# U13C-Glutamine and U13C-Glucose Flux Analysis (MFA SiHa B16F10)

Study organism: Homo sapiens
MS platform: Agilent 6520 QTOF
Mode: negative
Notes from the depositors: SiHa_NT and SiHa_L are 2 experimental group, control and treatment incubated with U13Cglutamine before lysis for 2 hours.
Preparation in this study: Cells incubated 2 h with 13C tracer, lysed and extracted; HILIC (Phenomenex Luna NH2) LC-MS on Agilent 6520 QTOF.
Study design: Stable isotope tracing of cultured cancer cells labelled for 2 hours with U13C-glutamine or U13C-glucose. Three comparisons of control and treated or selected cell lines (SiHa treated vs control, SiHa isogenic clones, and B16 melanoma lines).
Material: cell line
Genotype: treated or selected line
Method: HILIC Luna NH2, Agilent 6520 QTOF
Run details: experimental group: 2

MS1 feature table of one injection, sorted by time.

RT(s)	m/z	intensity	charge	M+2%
687	706.840	1.5e3	1	-
687	462.107	1.3e3	-	-
687	118.969	1.2e3	-	-
687	708.879	1.1e3	-	-
688	380.104	2.0e3	-	-
689	330.995	1.6e3	-	-
689	999.919	1.4e3	-	-
689	380.933	1.1e3	-	-
690	396.966	1.8e3	-	-
690	764.827	1.1e3	-	-
691	600.856	1.1e3	-	-
692	546.905	1.3e3	-	-
693	468.942	1.3e3	-	-
694	329.986	1.9e3	-	-
694	59.085	1.3e3	-	-
694	766.812	1.1e3	-	-
695	715.032	2.1e3	-	-
695	451.159	1.4e3	-	-
695	664.867	1.3e3	-	-
695	464.910	1.1e3	-	-
696	418.958	1.5e3	-	-
696	412.998	1.5e3	-	-
696	622.859	1.3e3	-	-
696	608.980	1.1e3	-	-
697	604.935	3.1e3	-	-
697	444.974	2.9e3	1	-
697	792.894	2.0e3	-	-
697	406.158	1.8e3	-	-
697	708.889	1.4e3	-	-
698	462.925	2.1e3	-	-
698	626.909	2.0e3	-	-
698	523.934	1.1e3	-	-
699	500.912	1.4e3	-	-
699	668.998	1.4e3	-	-
699	291.008	1.3e3	-	-
700	143.021	2.6e3	-	-
700	738.993	1.9e3	-	-
700	680.949	1.5e3	-	-
700	582.871	1.4e3	-	-
700	734.857	1.2e3	-	-
701	546.898	1.2e3	-	-
701	560.967	1.1e3	-	-
702	708.895	1.3e3	-	-
702	272.103	1.0e3	-	-
703	552.032	1.8e3	-	-
703	373.010	1.8e3	-	-
703	428.020	1.6e3	-	-
703	568.883	1.0e3	-	-
704	696.982	1.5e3	-	-
704	874.887	1.4e3	-	-
704	523.943	1.2e3	-	-
704	742.823	1.1e3	-	-
705	470.031	2.4e3	1	-
705	586.997	2.3e3	-	-
705	411.990	2.3e3	-	-
705	575.994	1.4e3	-	-
706	764.835	1.2e3	-	-
706	692.950	1.2e3	-	-
707	466.952	1.4e3	-	-
707	728.824	1.2e3	-	-
707	320.971	1.1e3	-	-
707	770.852	1.0e3	-	-
708	792.886	2.0e3	-	-
708	465.174	2.0e3	1	-
708	598.945	1.7e3	-	-
708	682.832	1.4e3	-	-
708	178.983	1.0e3	-	-
709	614.983	3.0e3	-	-
710	628.892	2.0e3	-	-
710	704.854	1.3e3	-	-
710	455.012	1.3e3	-	-
710	664.879	1.3e3	-	-
710	402.992	1.0e3	-	-
711	225.097	2.1e3	-	-
711	582.878	1.2e3	-	-
711	716.910	1.0e3	-	-
712	622.864	1.5e3	-	-
712	766.803	1.3e3	1	-
712	523.931	1.2e3	-	-
712	188.941	1.1e3	-	-
713	774.963	1.2e3	-	-
713	622.853	1.1e3	-	-
713	568.894	1.0e3	-	-
714	599.233	1.7e3	-	-
714	660.839	1.3e3	-	-
715	224.022	1.9e3	-	-
715	99.007	1.9e3	-	-
715	235.181	1.6e3	-	-
715	600.864	1.2e3	-	-
715	339.047	1.0e3	-	-
716	526.976	2.1e3	-	-
716	686.917	1.8e3	-	-
716	715.026	1.5e3	-	-
716	680.944	1.5e3	-	-
716	650.877	1.4e3	-	-
716	734.868	1.2e3	-	-
716	638.945	1.1e3	-	-
717	582.871	1.2e3	-	-
719	478.967	1.3e3	-	-
719	548.949	1.2e3	-	-
719	708.888	1.2e3	-	-
720	628.887	1.9e3	-	-
720	598.951	1.6e3	-	-
720	550.941	1.3e3	-	-
720	291.006	1.2e3	-	-
722	336.962	1.9e3	-	-
722	523.939	1.2e3	-	-
722	528.956	1.0e3	-	-
722	446.961	1.0e3	-	-
723	441.941	1.3e3	-	-
724	544.916	2.3e3	-	-
724	396.965	2.0e3	-	-
724	251.062	1.4e3	-	-
724	468.939	1.3e3	-	-
724	494.998	1.2e3	-	-
725	604.923	2.3e3	-	-
725	259.117	2.1e3	-	-
725	710.882	1.9e3	-	-
725	582.879	1.2e3	-	-
726	60.018	1.3e3	-	-
728	248.053	1.7e3	-	-
728	628.881	1.6e3	-	-
728	500.908	1.5e3	-	-
729	664.870	1.1e3	-	-
729	632.939	1.1e3	-	-
730	604.934	2.5e3	-	-
730	259.112	2.3e3	-	-
730	248.049	1.4e3	-	-
730	314.949	1.2e3	-	-
731	418.911	2.1e3	-	-
731	336.958	2.0e3	-	-
731	221.054	1.3e3	-	-
731	359.101	1.0e3	-	-
732	152.030	1.1e3	-	-
732	650.864	1.1e3	-	-
733	516.949	2.1e3	-	-
733	704.855	1.1e3	-	-
734	170.056	1.7e3	-	-
734	626.900	1.5e3	-	-
734	157.122	1.4e3	-	-
734	600.850	1.1e3	-	-
734	500.898	1.1e3	-	-
734	764.823	1.1e3	-	-
734	686.911	1.1e3	-	-
735	682.820	1.3e3	-	-
735	419.111	1.2e3	-	-
736	334.140	1.2e3	-	-
737	336.960	2.1e3	-	-
738	165.039	2.4e3	-	-
738	337.110	1.5e3	-	-
738	622.856	1.3e3	-	-
738	384.949	1.2e3	-	-
738	660.830	1.1e3	-	-
738	680.958	1.1e3	-	-
739	446.957	1.5e3	-	-
739	582.859	1.2e3	-	-
740	396.960	1.6e3	-	-
741	444.971	2.0e3	-	-
741	604.925	1.6e3	-	-
741	289.067	1.6e3	-	-
741	174.058	1.4e3	-	-
742	598.952	1.4e3	-	-
742	386.938	1.4e3	-	-
742	806.978	1.1e3	-	-
744	462.919	2.0e3	-	-
744	464.903	1.4e3	-	-
745	544.909	1.6e3	-	-
745	443.132	1.4e3	-	-
745	238.959	1.2e3	-	-
745	256.953	1.1e3	-	-
746	380.927	1.7e3	-	-
746	418.926	1.6e3	-	-
746	221.052	1.4e3	-	-
746	518.863	1.2e3	-	-
746	600.831	1.1e3	-	-
747	308.099	2.0e3	-	-
747	211.079	1.4e3	-	-
747	221.056	1.3e3	-	-
748	384.952	1.3e3	-	-
750	546.889	1.2e3	-	-
750	396.942	1.2e3	-	-
752	522.921	2.1e3	-	-
752	418.912	1.8e3	-	-
752	183.005	1.3e3	-	-
752	314.952	1.2e3	-	-
752	331.269	1.0e3	-	-
753	224.020	1.1e3	-	-
753	275.104	1.0e3	-	-
754	146.028	2.2e3	-	-
754	302.949	1.4e3	-	-
755	464.896	1.5e3	-	-
755	211.075	1.3e3	-	-
756	434.947	3.4e3	-	-
756	286.908	1.1e3	-	-
757	358.890	2.5e3	-	-
757	195.082	2.2e3	-	-
757	540.843	1.3e3	-	-
757	277.099	1.1e3	-	-
757	138.941	1.0e3	-	-
758	258.986	3.3e3	-	-
758	304.934	1.2e3	-	-
758	234.925	1.2e3	-	-
759	392.937	1.6e3	-	-
759	462.911	1.5e3	-	-
759	384.172	1.2e3	-	-
760	486.873	1.2e3	-	-
760	474.937	1.0e3	-	-
761	386.932	1.3e3	-	-
761	247.984	1.2e3	-	-
761	178.056	1.0e3	-	-
762	594.785	1.5e3	-	-
762	227.201	1.4e3	-	-
762	404.890	1.1e3	-	-
763	94.981	2.4e3	-	-
763	418.919	1.6e3	-	-
764	310.930	2.7e3	-	-
764	418.909	1.5e3	-	-
765	258.929	1.3e3	-	-
765	233.925	1.2e3	-	-
768	422.995	1.3e3	-	-
769	288.086	1.1e3	-	-
770	456.843	1.2e3	-	-
772	336.907	2.7e3	-	-
773	340.995	1.8e3	-	-
774	358.889	2.2e3	-	-
774	328.897	1.2e3	-	-
775	289.069	1.9e3	-	-
775	193.051	1.8e3	-	-
775	283.069	1.2e3	-	-
776	376.901	1.8e3	-	-
777	177.984	2.2e3	-	-
777	314.931	1.3e3	-	-
777	540.831	1.1e3	-	-
778	512.830	1.3e3	-	-
778	352.861	1.3e3	-	-
779	257.046	2.1e3	-	-
779	488.814	1.1e3	-	-
780	418.920	1.3e3	-	-
780	247.983	1.0e3	-	-
781	983.006	1.1e3	-	-
781	464.886	1.1e3	-	-
782	436.860	1.2e3	-	-
782	256.913	1.1e3	-	-
783	314.927	1.5e3	-	-
785	238.957	1.7e3	-	-
785	178.982	1.6e3	-	-
785	322.884	1.2e3	-	-
785	406.157	1.1e3	-	-
785	314.030	1.0e3	-	-
786	255.233	1.7e3	-	-
786	594.781	1.3e3	-	-
786	428.850	1.3e3	-	-
786	612.796	1.1e3	-	-
786	198.910	1.1e3	-	-
787	164.975	2.3e3	-	-
787	328.892	1.3e3	-	-
787	350.871	1.2e3	-	-
787	422.845	1.2e3	-	-
788	391.286	1.6e3	-	-
788	516.801	1.1e3	-	-
789	298.923	1.2e3	-	-
789	183.006	1.1e3	-	-
791	336.959	1.9e3	-	-
792	193.055	1.9e3	-	-
793	333.061	2.7e3	-	-
793	358.944	2.1e3	-	-
794	254.907	2.1e3	-	-
794	434.856	2.1e3	-	-
794	456.838	1.4e3	-	-
794	195.085	1.2e3	-	-
794	331.266	1.2e3	-	-
794	368.887	1.1e3	-	-
795	440.872	1.8e3	-	-
795	234.926	1.3e3	-	-
797	336.903	2.3e3	-	-
797	540.822	1.2e3	-	-
797	344.868	1.1e3	-	-
798	322.888	1.4e3	-	-
798	350.869	1.2e3	-	-
799	506.830	1.6e3	-	-
799	275.105	1.5e3	-	-
799	157.123	1.3e3	-	-
800	164.972	1.9e3	-	-
800	180.954	1.7e3	-	-
800	316.882	1.1e3	-	-
801	222.928	2.0e3	-	-
801	291.055	1.6e3	-	-
801	258.924	1.3e3	-	-
801	251.064	1.2e3	-	-
801	298.921	1.1e3	-	-
802	208.071	1.8e3	-	-
802	314.029	1.4e3	-	-
802	397.015	1.3e3	-	-
802	204.914	1.2e3	-	-
803	230.927	1.9e3	-	-
803	285.048	1.7e3	-	-
803	376.905	1.1e3	-	-
804	280.970	1.7e3	-	-
804	254.905	1.5e3	-	-
805	216.920	1.4e3	-	-
805	462.991	1.1e3	-	-
806	289.065	2.0e3	-	-
806	233.046	1.9e3	-	-
806	263.067	1.8e3	-	-
806	292.891	1.3e3	-	-
806	267.093	1.2e3	-	-
807	314.023	1.6e3	-	-
807	405.932	1.3e3	-	-
808	357.026	2.0e3	-	-
808	167.080	1.9e3	-	-
808	397.019	1.5e3	-	-
808	197.008	1.3e3	-	-
808	304.166	1.1e3	-	-
809	259.977	2.4e3	-	-
810	357.030	1.6e3	-	-
810	193.056	1.5e3	-	-
810	299.969	1.5e3	-	-
811	194.005	1.9e3	-	-
811	115.007	1.1e3	-	-
811	261.985	1.1e3	-	-
812	227.101	3.2e3	-	-
812	164.969	2.0e3	-	-
812	236.015	1.5e3	-	-
813	247.047	1.7e3	-	-
813	158.026	1.7e3	-	-
813	255.233	1.6e3	-	-
813	177.983	1.0e3	-	-
814	155.013	2.9e3	-	-
814	236.019	1.5e3	-	-
814	211.074	1.2e3	-	-
815	348.037	1.5e3	-	-
815	255.960	1.1e3	-	-
815	307.976	1.0e3	-	-
816	304.075	2.1e3	-	-
816	274.995	1.9e3	-	-
816	253.028	1.7e3	-	-
816	271.100	1.6e3	-	-
816	326.055	1.4e3	-	-
816	327.061	1.1e3	-	-
817	303.073	2.0e3	-	-
817	345.026	1.8e3	-	-
817	305.073	1.6e3	-	-
817	341.994	1.4e3	-	-
817	318.145	1.2e3	-	-
817	289.005	1.1e3	-	-
817	323.047	1.1e3	-	-
817	232.061	1.1e3	-	-
817	421.954	1.1e3	-	-
818	301.066	2.2e3	-	-
818	305.077	2.2e3	-	-
818	419.948	1.8e3	-	-
818	325.053	1.8e3	-	-
818	288.005	1.7e3	-	-
818	306.081	1.4e3	-	-
818	326.060	1.1e3	-	-
818	286.990	1.1e3	-	-
819	277.002	2.2e3	-	-
819	247.044	1.7e3	-	-
819	347.037	1.6e3	-	-
819	403.051	1.2e3	-	-
820	323.101	1.2e3	-	-
820	307.980	1.2e3	-	-
820	317.998	1.1e3	-	-
821	342.080	2.8e3	-	-
821	364.060	2.5e3	-	-
821	131.045	2.5e3	-	-
821	129.040	2.2e3	-	-
821	316.087	1.9e3	-	-
821	365.065	1.6e3	-	-
821	343.084	1.4e3	-	-
821	468.023	1.3e3	-	-
821	402.053	1.1e3	-	-
821	469.021	1.1e3	-	-
822	320.099	3.1e3	-	-
822	250.033	2.8e3	-	-
822	315.990	2.5e3	-	-
822	285.998	2.4e3	-	-
822	321.102	2.0e3	-	-
822	322.105	1.7e3	-	-
822	366.065	1.6e3	-	-
822	228.049	1.4e3	-	-
822	338.066	1.4e3	-	-
822	345.083	1.3e3	-	-
822	344.087	1.3e3	-	-
822	399.035	1.1e3	-	-
822	291.096	1.1e3	-	-
823	999.922	1.7e3	-	-
823	252.037	1.6e3	-	-
823	228.046	1.3e3	-	-
823	467.017	1.2e3	-	-
824	318.092	3.4e3	-	-
824	341.075	3.2e3	-	-
824	337.063	3.0e3	-	-
824	359.045	2.8e3	-	-
824	278.006	1.6e3	-	-
824	401.045	1.5e3	-	-
824	360.049	1.4e3	-	-
824	465.007	1.2e3	-	-
825	340.073	3.0e3	-	-
825	362.056	3.0e3	-	-
